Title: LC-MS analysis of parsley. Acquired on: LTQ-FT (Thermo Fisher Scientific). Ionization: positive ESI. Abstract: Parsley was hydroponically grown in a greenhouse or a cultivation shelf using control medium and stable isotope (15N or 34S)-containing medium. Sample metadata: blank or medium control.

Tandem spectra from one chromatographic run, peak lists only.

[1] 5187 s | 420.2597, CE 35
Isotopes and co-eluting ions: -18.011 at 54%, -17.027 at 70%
M/Z,rel. int.
123.0247,0.13
141.1204,0.12
152.9892,0.10
170.9590,0.17
181.0848,0.11
189.1815,0.18
190.1179,0.16
222.1561,0.13
259.0438,0.11
261.9874,0.10
304.8795,0.10
313.1646,0.10
345.9206,0.14
360.0457,0.34
363.3445,0.11
370.8840,0.19
371.6867,0.12
384.2375,0.39
388.8884,0.17
392.2965,0.20
402.3329,1.00
403.2497,0.65

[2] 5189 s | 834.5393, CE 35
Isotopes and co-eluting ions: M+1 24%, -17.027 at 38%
M/Z,rel. int.
269.2014,0.11
308.0731,0.10
313.3002,1.00
353.0344,0.10
355.3091,0.08
469.2696,0.12
528.2121,0.08
539.2953,0.68
556.2637,0.10
561.2963,0.32
573.5467,0.72
587.6473,0.11
589.4476,0.14
591.3437,0.63
603.8668,0.17
620.6235,0.08
705.2827,0.08
781.3546,0.20
798.8230,0.09
814.9929,0.08
816.4669,0.39
817.3045,0.86

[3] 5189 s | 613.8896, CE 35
M/Z,rel. int.
295.2810,0.32
310.7784,0.38
321.3541,0.59
365.6686,0.54
367.2597,0.39
369.4553,0.64
379.1208,0.38
395.3054,0.32
411.3306,0.39
415.2336,0.43
423.2044,0.40
425.2490,0.32
467.3477,0.44
483.2241,0.47
506.3635,0.36
525.3423,0.42
538.7022,0.55
553.3802,0.87
569.1828,0.34
581.2982,0.41
595.3511,1.00
596.0556,0.64

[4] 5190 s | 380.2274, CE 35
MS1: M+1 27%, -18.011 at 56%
M/Z,rel. int.
171.0249,0.04
184.9919,0.04
201.1145,0.05
214.8447,0.07
219.2260,0.07
225.1995,0.04
230.7520,0.07
244.0667,0.05
258.1903,0.09
262.2654,0.05
268.0375,0.05
273.9626,0.05
286.1131,0.05
290.2555,0.05
295.1873,0.05
298.2768,0.06
306.3657,0.06
321.3304,0.11
322.1484,0.10
338.4056,0.11
362.2576,1.00
363.2560,0.24

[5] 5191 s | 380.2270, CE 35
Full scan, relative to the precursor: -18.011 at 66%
M/Z,rel. int.
114.9963,0.07
171.1126,0.04
193.9788,0.04
199.0955,0.09
223.0408,0.07
225.0929,0.07
261.8655,0.04
278.3431,0.05
279.1452,0.04
291.2108,0.10
301.2943,0.12
312.0920,0.05
316.3187,0.14
318.2698,0.05
320.2472,0.15
321.9096,0.11
324.0065,0.06
334.3598,0.08
344.6796,0.09
362.3999,1.00
364.4217,0.04
376.4095,0.14

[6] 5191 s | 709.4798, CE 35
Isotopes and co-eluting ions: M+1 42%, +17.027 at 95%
M/Z,rel. int.
249.1422,0.02
271.1799,0.03
356.9295,0.02
365.1979,0.02
391.1261,0.02
475.5450,0.02
523.4988,0.02
579.5023,0.06
593.3612,0.03
595.5605,0.03
596.9277,0.03
597.5766,1.00
605.3852,0.02
613.2225,0.01
621.3609,0.02
633.5949,0.02
647.5695,0.02
649.2229,0.04
650.4896,0.02
664.3392,0.05
691.0786,0.12
691.8445,0.04

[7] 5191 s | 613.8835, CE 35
M/Z,rel. int.
192.8606,0.31
307.3724,0.35
329.2399,0.28
339.0349,0.30
352.9796,0.39
367.1490,0.24
380.2609,0.28
393.2734,0.28
418.2278,0.28
425.0449,0.38
428.5116,0.25
453.5261,0.28
481.3518,0.40
495.0002,0.53
521.1467,0.26
553.2064,0.47
569.5345,0.44
581.5859,0.46
585.6872,0.24
595.4713,1.00
596.2020,0.62
597.2042,0.28

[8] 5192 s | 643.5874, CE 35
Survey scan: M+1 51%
M/Z,rel. int.
265.2478,0.17
289.1034,0.19
309.2713,0.26
324.0250,0.28
338.0737,0.15
361.0401,0.19
453.2958,0.17
512.8629,0.24
526.0416,0.34
532.5251,0.16
556.2148,0.22
568.2043,0.25
568.8096,0.24
587.4719,0.17
591.5314,0.43
598.8893,0.27
608.1821,0.34
608.9485,0.19
609.8051,0.49
624.3849,0.38
626.4019,1.00
627.2778,0.26

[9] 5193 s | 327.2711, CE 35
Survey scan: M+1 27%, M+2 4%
M/Z,rel. int.
111.0691,0.02
130.8899,0.02
146.9606,0.02
171.1270,0.04
175.0107,0.04
177.0426,0.03
181.0557,0.03
183.0788,0.02
187.0549,0.02
197.0894,0.05
200.9221,0.02
215.2670,0.02
239.2836,0.02
251.1768,0.11
252.9506,0.29
255.1936,0.09
282.8258,0.05
287.0793,0.02
293.2133,0.04
297.1552,0.05
311.1491,1.00
312.0923,0.04

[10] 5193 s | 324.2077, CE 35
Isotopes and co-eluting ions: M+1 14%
M/Z,rel. int.
212.1015,0.03
268.1891,1.00
306.1205,0.02

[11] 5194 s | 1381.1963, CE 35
M/Z,rel. int.
479.3774,1.00

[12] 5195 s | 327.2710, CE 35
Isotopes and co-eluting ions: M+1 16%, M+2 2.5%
M/Z,rel. int.
97.0134,0.04
116.8434,0.03
136.9660,0.03
138.9510,0.03
145.0670,0.05
171.1197,0.03
174.8188,0.03
181.1898,0.03
183.0943,0.07
196.9515,0.03
215.2329,0.06
229.2804,0.04
250.8598,0.18
253.0065,0.31
255.1605,0.11
269.1721,0.03
283.1747,0.08
293.1535,0.06
297.3590,0.06
306.7325,0.03
311.2160,1.00
312.1430,0.05

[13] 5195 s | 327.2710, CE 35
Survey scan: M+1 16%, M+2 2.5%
M/Z,rel. int.
97.0786,0.03
128.9923,0.02
130.9752,0.03
143.1338,0.03
144.0910,0.03
156.0007,0.02
199.9620,0.02
213.1481,0.02
214.1210,0.02
227.1301,0.03
228.2218,0.06
234.1078,0.02
249.1527,0.02
250.2052,0.08
254.2564,0.02
267.2203,0.02
281.8409,0.02
292.3185,0.04
296.9619,0.03
299.7516,0.02
310.2356,1.00
311.1194,0.06

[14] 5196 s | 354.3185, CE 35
M/Z,rel. int.
129.1183,0.02
135.0860,0.02
222.0640,0.01
294.7579,0.03
313.2276,1.00
326.2565,0.02
331.0681,0.30
336.2561,0.70
337.0188,0.04

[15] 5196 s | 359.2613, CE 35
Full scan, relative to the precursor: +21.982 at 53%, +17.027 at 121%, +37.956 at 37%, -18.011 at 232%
M/Z,rel. int.
120.9477,0.02
135.1593,0.04
149.1046,0.04
151.0354,0.03
173.1616,0.03
185.1789,0.02
211.0531,0.05
233.2299,0.03
245.2711,0.05
247.2265,0.08
255.2487,0.02
257.1186,0.03
265.1426,0.03
272.9610,0.03
309.3051,0.02
310.3016,0.02
313.1954,0.06
315.1247,0.05
321.7118,0.02
323.3997,0.07
341.2676,1.00
343.7162,0.03

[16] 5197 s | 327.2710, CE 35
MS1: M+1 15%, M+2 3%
M/Z,rel. int.
119.0575,0.03
131.1370,0.03
165.1776,0.03
171.0134,0.04
174.9130,0.06
181.0382,0.05
183.1920,0.06
197.1168,0.03
214.1864,0.02
214.8115,0.03
223.0361,0.02
229.0692,0.04
249.3152,0.03
250.9843,0.16
252.8907,0.26
255.0441,0.10
267.3021,0.02
283.0816,0.05
288.0331,0.03
293.0980,0.04
301.2090,0.06
311.1807,1.00

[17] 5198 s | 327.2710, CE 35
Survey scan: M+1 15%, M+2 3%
M/Z,rel. int.
96.9618,0.02
123.0641,0.01
129.0260,0.02
130.0234,0.03
137.0647,0.02
143.0459,0.02
143.9437,0.02
155.9361,0.02
213.0367,0.03
214.0597,0.04
228.1206,0.05
229.9425,0.01
249.0329,0.02
250.1658,0.09
251.1981,0.01
268.1667,0.02
282.3359,0.04
292.3247,0.04
293.2143,0.02
300.3512,0.01
310.1865,1.00
311.1978,0.07

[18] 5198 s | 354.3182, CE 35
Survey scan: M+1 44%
M/Z,rel. int.
151.0894,0.01
198.2459,0.01
260.2711,0.02
280.1260,0.01
295.1306,0.05
308.2401,0.01
313.2902,1.00
331.1451,0.39
336.2665,0.66

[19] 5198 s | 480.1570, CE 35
M/Z,rel. int.
235.0507,0.11
283.0525,0.08
290.2306,0.08
305.3263,0.10
308.2625,0.11
320.2489,0.10
335.2310,0.08
365.3616,0.12
372.3192,0.08
391.2102,0.09
417.2456,0.07
418.3678,0.12
419.2768,0.14
421.4333,0.25
423.5192,0.09
434.3914,0.16
435.3425,0.23
443.3895,0.07
448.4392,0.08
461.2563,0.65
462.3138,1.00
463.1289,0.09

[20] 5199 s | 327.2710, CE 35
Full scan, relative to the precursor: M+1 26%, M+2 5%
M/Z,rel. int.
94.9457,0.02
111.1168,0.02
129.9353,0.02
137.1561,0.02
144.0885,0.02
145.9603,0.02
154.9584,0.02
156.0105,0.02
176.2151,0.02
200.0949,0.02
213.0757,0.02
214.0514,0.06
227.0778,0.02
228.1080,0.05
249.2223,0.02
250.2240,0.08
282.3511,0.05
286.9577,0.02
292.2401,0.05
293.3036,0.02
310.1367,1.00
311.2527,0.06

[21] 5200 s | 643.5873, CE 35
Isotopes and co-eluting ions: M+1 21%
M/Z,rel. int.
267.1926,0.38
297.0892,0.41
307.2251,0.60
318.8048,0.48
337.3093,0.40
355.9716,0.46
367.3727,0.47
381.3148,0.63
417.4689,0.44
425.5139,0.34
453.3082,0.51
499.0873,0.68
503.5737,0.47
513.3068,0.41
555.1701,0.35
597.4761,0.72
599.3567,0.45
607.4178,0.35
608.3353,0.77
609.9045,0.40
611.4421,0.47
625.6352,1.00

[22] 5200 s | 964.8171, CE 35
M/Z,rel. int.
327.2207,0.31
406.1244,0.16
515.4027,0.27
632.1343,0.29
658.2266,0.47
662.1917,0.22
904.4205,0.61
946.3104,1.00

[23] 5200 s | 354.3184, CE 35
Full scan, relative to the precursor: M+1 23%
M/Z,rel. int.
110.9671,0.01
128.9115,0.02
182.1366,0.02
278.2057,0.02
295.1423,0.05
313.2631,1.00
319.3615,0.01
331.0421,0.36
336.2128,0.77
337.2385,0.03
338.1294,0.01

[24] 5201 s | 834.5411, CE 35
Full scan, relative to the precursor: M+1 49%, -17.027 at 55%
M/Z,rel. int.
249.1818,0.10
313.3175,0.47
335.3448,0.40
410.0734,0.14
419.8350,0.10
421.0762,0.13
425.4400,0.09
464.8794,0.09
486.2299,0.08
499.4976,0.07
539.3481,0.52
561.2858,0.36
573.4692,0.79
576.7303,0.13
591.1207,0.76
591.7592,0.20
644.9740,0.10
732.4944,0.09
781.3867,0.08
799.2305,0.33
816.6248,0.36
817.4719,1.00

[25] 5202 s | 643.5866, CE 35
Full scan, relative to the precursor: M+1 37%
M/Z,rel. int.
241.1364,0.26
271.0692,0.33
297.3130,0.46
313.3559,0.32
325.1409,0.34
360.9460,0.33
363.0713,0.37
367.3549,0.26
387.3373,0.43
389.0527,0.37
479.5160,0.27
495.2742,0.57
508.8770,0.42
511.2542,1.00
551.3149,0.33
569.3516,0.26
583.4067,0.28
585.3477,0.29
607.0407,0.38
608.0189,0.46
625.3303,0.95
626.1819,0.53

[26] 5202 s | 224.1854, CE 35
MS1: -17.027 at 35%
M/Z,rel. int.
182.9487,1.00
187.9327,0.01
200.8266,0.06
207.0183,0.37
208.0588,0.05

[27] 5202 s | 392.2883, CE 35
M/Z,rel. int.
148.9766,1.00
150.0256,0.24
166.9933,0.37
178.9955,0.09
195.2387,0.08
208.0854,0.08
224.9961,0.06
261.2016,0.13
279.0984,0.20
279.9435,0.24
307.7442,0.08
315.1567,0.13
332.3225,0.17
341.3571,0.07
348.1294,0.06
356.1173,0.10
357.1241,0.14
361.2455,0.05
364.3544,0.11
373.7598,0.08
374.4204,0.65
375.2486,0.17

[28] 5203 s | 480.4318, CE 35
M/Z,rel. int.
224.9950,0.17
268.7134,0.10
272.7338,0.09
299.2559,0.13
346.0419,0.12
361.1837,0.09
364.3289,0.20
376.3158,0.10
380.3503,0.34
390.3508,0.11
390.9693,0.24
393.4451,0.16
395.0348,0.09
402.3423,0.14
420.5060,0.22
421.9082,0.11
423.2694,0.27
434.1843,0.09
436.2476,0.11
449.1249,0.13
462.4496,1.00
463.2660,0.26

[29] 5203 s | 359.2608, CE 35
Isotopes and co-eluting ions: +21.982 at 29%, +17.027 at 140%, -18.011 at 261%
M/Z,rel. int.
145.1111,0.04
149.0106,0.01
168.9900,0.04
177.1539,0.01
219.0872,0.01
231.1285,0.03
247.2853,0.02
251.2780,0.15
255.2670,0.02
260.0712,0.01
265.3012,0.02
270.3037,0.02
272.0251,0.01
285.2969,0.03
287.2929,0.05
297.1544,0.02
312.1426,0.02
313.3198,0.03
315.3013,0.06
328.1128,0.02
341.1905,1.00
342.3282,0.03

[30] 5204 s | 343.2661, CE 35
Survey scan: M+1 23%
M/Z,rel. int.
110.9850,0.02
136.9301,0.01
151.0887,0.01
169.1015,0.01
174.9608,0.02
213.1318,0.01
255.1419,0.02
297.3455,0.02
301.1492,0.02
307.3154,0.10
324.6560,0.13
325.2924,1.00
326.2280,0.02

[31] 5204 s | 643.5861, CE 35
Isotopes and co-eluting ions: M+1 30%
M/Z,rel. int.
180.9128,0.17
233.1798,0.10
267.0867,0.15
307.1911,0.10
311.3708,0.15
337.1159,0.13
353.2721,0.13
369.0612,0.21
385.3760,0.20
399.2296,0.09
421.1737,0.09
423.3369,0.16
481.4147,0.12
497.0684,0.15
547.1849,0.11
555.4096,0.32
566.8029,0.30
569.3163,0.36
607.3265,0.27
614.4099,0.14
625.3998,1.00
626.0873,0.21

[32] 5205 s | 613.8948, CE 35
M/Z,rel. int.
209.0419,0.31
250.9940,0.31
278.9907,0.35
293.0706,0.35
319.2583,0.30
323.2780,0.48
365.3129,0.35
367.0907,0.77
370.3726,0.38
381.4133,0.32
407.2852,0.33
481.1530,0.48
483.0575,0.34
485.5791,0.31
495.2899,0.50
525.3083,0.48
538.0975,0.32
539.1631,0.48
555.0293,0.45
573.8918,0.34
577.2693,0.36
595.1429,1.00

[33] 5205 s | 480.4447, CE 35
M/Z,rel. int.
193.0160,0.10
211.1619,0.08
226.8829,0.08
266.9730,0.13
294.3386,0.17
307.2267,0.10
336.1862,0.07
362.2754,0.09
364.3812,0.09
379.3009,0.07
392.2250,0.08
418.3966,0.17
420.4165,0.40
421.4469,0.15
427.0786,0.11
429.8540,0.21
436.0897,0.07
438.8486,0.15
444.4251,0.23
445.3571,0.09
462.4202,1.00
463.3508,0.37

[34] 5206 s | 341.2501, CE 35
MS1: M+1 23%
M/Z,rel. int.
109.0805,0.02
121.0529,0.02
135.0497,0.05
142.9926,0.01
149.1384,0.02
156.9823,0.02
163.1549,0.02
165.1302,0.01
168.9974,0.02
172.9233,0.01
183.0472,0.03
210.9595,0.01
223.2697,0.01
245.0525,0.02
247.2948,0.07
259.1365,0.01
267.1113,0.01
295.2947,0.02
299.1896,0.01
305.3003,0.06
323.2502,1.00
324.0135,0.01

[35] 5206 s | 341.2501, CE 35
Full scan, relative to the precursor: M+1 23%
M/Z,rel. int.
108.9359,0.01
121.0996,0.01
123.0660,0.01
135.0712,0.01
137.0439,0.01
174.9792,0.01
245.1380,0.01
247.2487,0.02
255.1570,0.02
301.3033,0.03
307.2781,0.06
325.1947,1.00
325.9872,0.01

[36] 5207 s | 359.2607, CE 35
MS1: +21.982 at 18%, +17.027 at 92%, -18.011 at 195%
M/Z,rel. int.
109.1251,0.03
135.1734,0.03
148.9928,0.02
151.1983,0.02
171.0019,0.02
197.1191,0.02
212.2192,0.03
233.0255,0.03
247.0273,0.15
251.2726,0.24
255.0597,0.03
265.2217,0.11
273.0933,0.04
287.1281,0.02
299.1288,0.02
302.3673,0.02
309.9456,0.02
313.1389,0.05
314.2877,0.02
323.0754,0.07
341.0876,1.00
341.8517,0.05

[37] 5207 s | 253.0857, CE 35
M/Z,rel. int.
123.0890,0.23
123.9483,0.05
129.0690,0.11
140.9561,0.06
149.1506,0.07
150.9266,1.00
153.0911,0.08
154.8138,0.04
159.0535,0.06
161.0738,0.06
175.0974,0.08
177.2115,0.08
180.0909,0.06
184.8760,0.04
193.1097,0.06
194.9723,0.20
206.9590,0.10
211.0105,0.14
217.1156,0.15
225.1576,0.31
235.1786,0.70
238.1710,0.11

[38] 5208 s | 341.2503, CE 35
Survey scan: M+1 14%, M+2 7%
M/Z,rel. int.
108.9725,0.01
121.1330,0.04
122.9134,0.01
135.1814,0.04
142.9917,0.02
149.1430,0.02
157.0742,0.03
165.2098,0.01
169.1188,0.02
172.8468,0.02
183.0317,0.02
187.0355,0.02
209.2298,0.01
211.0932,0.01
223.2425,0.02
245.0833,0.03
295.2943,0.02
299.1277,0.03
305.2075,0.03
323.2593,1.00

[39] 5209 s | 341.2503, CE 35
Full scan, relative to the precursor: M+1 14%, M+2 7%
M/Z,rel. int.
108.9751,0.02
123.1580,0.02
136.9777,0.03
161.0136,0.01
174.9835,0.01
180.8170,0.02
183.1188,0.01
211.1684,0.01
246.9865,0.03
249.2112,0.03
255.1203,0.02
269.2198,0.01
301.1614,0.04
307.1848,0.06
325.2356,1.00

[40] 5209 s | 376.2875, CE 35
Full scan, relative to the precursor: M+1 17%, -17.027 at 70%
M/Z,rel. int.
134.8507,0.09
151.1935,0.08
152.8773,0.19
165.0114,0.09
189.2275,0.12
191.1823,0.08
198.7719,0.08
206.1703,0.13
214.9946,0.10
224.9802,0.10
228.9987,0.07
232.1250,0.16
281.1323,0.11
304.1989,0.27
316.1100,0.09
317.8055,0.42
330.1578,0.09
331.2247,0.18
333.1353,0.15
340.9910,1.00
358.3527,0.97
359.3424,0.22

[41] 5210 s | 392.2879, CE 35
M/Z,rel. int.
137.0110,0.06
148.8629,1.00
150.0004,0.37
166.9290,0.17
167.9792,0.18
216.1669,0.06
231.9357,0.06
247.0173,0.06
251.2851,0.07
261.9651,0.10
279.1778,0.18
279.8697,0.18
314.2097,0.09
324.9937,0.11
332.2015,0.08
334.3749,0.11
343.1319,0.06
356.8295,0.07
360.2950,0.07
366.9166,0.07
374.3764,0.56
375.4550,0.20

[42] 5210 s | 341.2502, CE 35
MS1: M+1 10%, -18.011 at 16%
M/Z,rel. int.
109.0791,0.02
121.0102,0.03
135.0751,0.04
143.0150,0.02
147.0932,0.01
149.0884,0.02
156.9509,0.02
165.1378,0.01
173.0043,0.02
183.1125,0.02
186.9548,0.01
205.1469,0.01
209.0117,0.02
223.1448,0.02
245.2444,0.02
247.2198,0.08
295.2186,0.02
299.2030,0.02
305.1379,0.05
313.3417,0.02
323.2063,1.00
325.0485,0.02

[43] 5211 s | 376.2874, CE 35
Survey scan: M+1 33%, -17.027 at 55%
M/Z,rel. int.
122.8773,0.09
209.2559,0.13
220.9844,0.13
226.8300,0.10
234.2470,0.11
246.1410,0.09
249.1879,0.21
259.2720,0.11
268.2104,0.21
274.8571,0.09
277.1595,0.33
288.2730,0.24
309.3825,0.13
312.8936,0.11
322.8438,0.13
327.0510,0.22
334.2520,0.12
335.0353,0.14
340.3085,0.09
341.1317,0.69
358.2021,1.00
358.9491,0.91

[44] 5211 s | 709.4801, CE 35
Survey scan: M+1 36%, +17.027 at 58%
M/Z,rel. int.
289.0034,0.02
311.2297,0.03
371.2194,0.02
394.9413,0.03
397.3218,0.02
407.1797,0.02
423.3053,0.02
437.2893,0.03
451.1250,0.02
481.5406,0.02
495.1658,0.03
520.8393,0.02
525.3621,0.02
537.2291,0.02
551.9988,0.02
597.5609,1.00
625.5432,0.02
635.2117,0.04
649.1254,0.05
651.3195,0.02
690.6145,0.02
691.6891,0.09

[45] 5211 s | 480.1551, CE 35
M/Z,rel. int.
235.0541,0.18
238.1739,0.13
282.3354,0.16
293.1754,0.09
305.0792,0.12
309.3725,0.16
317.2169,0.15
319.1495,0.10
321.0359,0.20
333.2219,0.17
379.4341,0.18
392.1875,0.12
399.2081,0.10
406.0998,0.13
419.4479,0.51
421.4159,0.15
436.3656,0.15
441.7349,0.19
443.3591,0.14
461.4813,1.00
462.4527,0.33
463.5630,0.11

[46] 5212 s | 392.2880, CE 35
M/Z,rel. int.
148.9619,1.00
150.0530,0.36
167.1270,0.20
168.0482,0.21
170.1520,0.07
186.2099,0.06
218.9792,0.06
222.0690,0.13
227.1220,0.06
251.1187,0.06
259.1530,0.11
261.0584,0.22
279.7348,0.16
283.1180,0.10
340.7395,0.09
356.7251,0.18
360.1053,0.06
362.7820,0.09
373.3577,0.15
374.3705,0.66
375.0619,0.25
383.1414,0.09

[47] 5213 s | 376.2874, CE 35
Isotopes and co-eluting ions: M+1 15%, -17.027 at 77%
M/Z,rel. int.
123.0181,0.06
126.9190,0.08
137.0424,0.11
139.1350,0.05
178.9456,0.08
193.1835,0.08
203.2168,0.09
232.8543,0.05
242.2068,0.13
250.0301,0.09
259.0720,0.06
288.2527,0.10
317.3105,0.06
318.2914,0.07
327.3405,0.15
335.3055,0.06
341.2951,0.22
345.3683,0.20
348.2094,0.12
358.4048,1.00
359.3077,0.34
367.3525,0.36

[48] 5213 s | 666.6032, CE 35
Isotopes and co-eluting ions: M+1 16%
M/Z,rel. int.
253.2080,0.15
304.9181,0.15
311.8444,0.29
395.3720,0.17
396.3990,0.15
397.3824,0.20
411.3551,0.16
419.5061,0.16
443.1608,0.16
462.3012,0.17
479.6616,0.26
547.1319,0.14
577.4998,0.19
578.1254,0.16
592.2502,0.48
592.8546,0.21
606.5609,0.53
609.5799,0.15
621.4434,0.19
630.5081,0.17
648.3679,1.00
649.4854,0.74

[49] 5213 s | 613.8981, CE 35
M/Z,rel. int.
211.1899,0.17
253.0659,0.12
271.1665,0.17
279.1495,0.15
295.2776,0.16
311.0348,0.13
323.2714,0.14
329.0451,0.15
353.3177,0.13
367.3298,0.16
393.3036,0.17
421.8301,0.12
425.3097,0.13
466.9064,0.15
483.3625,0.22
495.3666,0.13
506.1719,0.22
525.2972,0.42
553.6266,0.34
566.9687,0.20
595.4035,1.00
596.4553,0.36

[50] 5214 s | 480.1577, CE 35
M/Z,rel. int.
269.1250,0.11
291.2910,0.15
293.3229,0.17
307.3333,0.22
321.2280,0.20
351.1490,0.12
377.4354,0.33
379.3439,0.11
380.2477,0.36
391.3341,0.11
392.4074,0.24
407.0398,0.16
418.4402,0.26
419.3545,0.39
420.3532,0.41
421.2899,0.38
422.0315,0.10
445.2909,0.12
450.3106,0.11
461.3420,1.00
462.3648,0.76
463.2541,0.20

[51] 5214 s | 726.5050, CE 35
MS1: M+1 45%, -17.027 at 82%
M/Z,rel. int.
235.0196,0.12
237.2338,0.13
239.2573,0.11
257.2829,0.16
350.9722,0.09
352.3259,0.10
377.1441,0.08
455.4125,0.12
472.3538,0.10
511.6772,0.07
568.0989,0.10
579.1770,0.12
597.5395,1.00
620.3875,0.09
627.3203,0.08
638.2660,0.12
647.4932,0.14
666.4577,0.08
672.3326,0.12
695.3871,0.36
708.1058,0.28
709.1062,0.19

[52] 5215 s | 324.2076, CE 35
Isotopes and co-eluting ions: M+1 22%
M/Z,rel. int.
212.1580,0.03
268.1282,1.00

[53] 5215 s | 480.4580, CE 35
M/Z,rel. int.
264.3014,0.11
290.0689,0.14
303.3109,0.12
309.0267,0.28
334.2932,0.22
350.1942,0.14
361.2409,0.17
394.2219,0.10
402.2403,0.25
404.0504,0.15
406.6794,0.12
417.0665,0.10
420.1509,0.78
422.2929,0.67
423.2295,0.16
431.0549,0.23
434.1539,0.14
437.0775,0.13
440.1106,0.10
453.2705,0.14
462.3833,1.00
463.1529,0.86

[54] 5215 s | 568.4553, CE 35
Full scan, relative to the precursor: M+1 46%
M/Z,rel. int.
368.3634,1.00
371.0581,0.01
394.3122,0.02
450.3406,0.01
532.6633,0.01
550.2186,0.02

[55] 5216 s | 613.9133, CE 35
M/Z,rel. int.
291.1393,0.40
292.7918,0.44
333.4147,0.31
347.3161,0.34
350.9818,0.33
357.0780,0.39
365.1918,0.75
426.4127,0.35
481.4484,0.35
483.3513,0.62
499.3572,0.36
513.0010,0.52
525.2255,0.37
539.2673,0.96
553.3323,0.41
556.6124,0.62
559.6349,0.34
567.8754,0.31
577.2701,0.43
581.2914,0.44
595.3516,1.00
596.2437,0.54

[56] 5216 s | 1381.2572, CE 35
M/Z,rel. int.
749.0797,1.00
1334.4867,0.57

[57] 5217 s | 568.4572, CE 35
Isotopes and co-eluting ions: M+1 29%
M/Z,rel. int.
311.2964,0.08
328.3288,0.03
368.3359,1.00
450.4194,0.01
550.3162,0.01
551.1743,0.01

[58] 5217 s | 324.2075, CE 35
M/Z,rel. int.
212.0434,0.03
268.1512,1.00
306.3798,0.01

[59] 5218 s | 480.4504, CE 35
M/Z,rel. int.
201.1801,0.10
225.2612,0.12
261.2376,0.11
265.1763,0.14
266.3277,0.17
279.1316,0.10
304.1111,0.13
318.9305,0.11
336.2090,0.11
337.3028,0.10
364.2697,0.11
406.4836,0.26
419.7117,0.23
420.3686,0.57
422.4601,0.33
423.2695,0.13
430.9994,0.16
434.2143,0.24
439.0058,0.14
444.0715,0.12
462.3820,1.00
463.3263,0.37

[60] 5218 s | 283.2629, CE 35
M/Z,rel. int.
94.9839,0.18
97.0176,0.08
109.0117,0.17
110.9367,0.07
121.0538,0.08
123.1536,0.20
135.0813,0.25
149.1350,0.20
162.9609,0.12
167.0560,0.05
176.9797,0.06
191.1136,0.06
199.2336,0.06
209.2186,0.07
218.8949,0.05
223.0843,0.04
225.1257,0.08
247.2622,0.43
250.9450,0.05
265.1415,1.00
267.1357,0.17
283.2645,0.05

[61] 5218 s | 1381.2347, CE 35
M/Z,rel. int.
450.2642,0.71
1092.6091,0.99
1247.4923,0.52
1337.2043,1.00

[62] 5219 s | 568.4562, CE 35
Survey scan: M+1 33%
M/Z,rel. int.
311.3387,0.08
328.3804,0.01
368.3423,1.00
394.3284,0.02
450.4183,0.02
551.0047,0.01

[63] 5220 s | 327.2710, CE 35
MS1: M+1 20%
M/Z,rel. int.
96.9682,0.03
131.0753,0.03
137.1684,0.05
145.1312,0.03
157.0913,0.03
171.1128,0.03
175.0218,0.06
177.0768,0.03
183.0435,0.10
214.8852,0.04
229.1358,0.03
249.2156,0.05
251.1060,0.22
252.9634,0.28
255.0307,0.14
282.9315,0.06
287.9331,0.03
293.1772,0.08
297.2407,0.06
301.2623,0.05
311.0990,1.00
312.0780,0.06
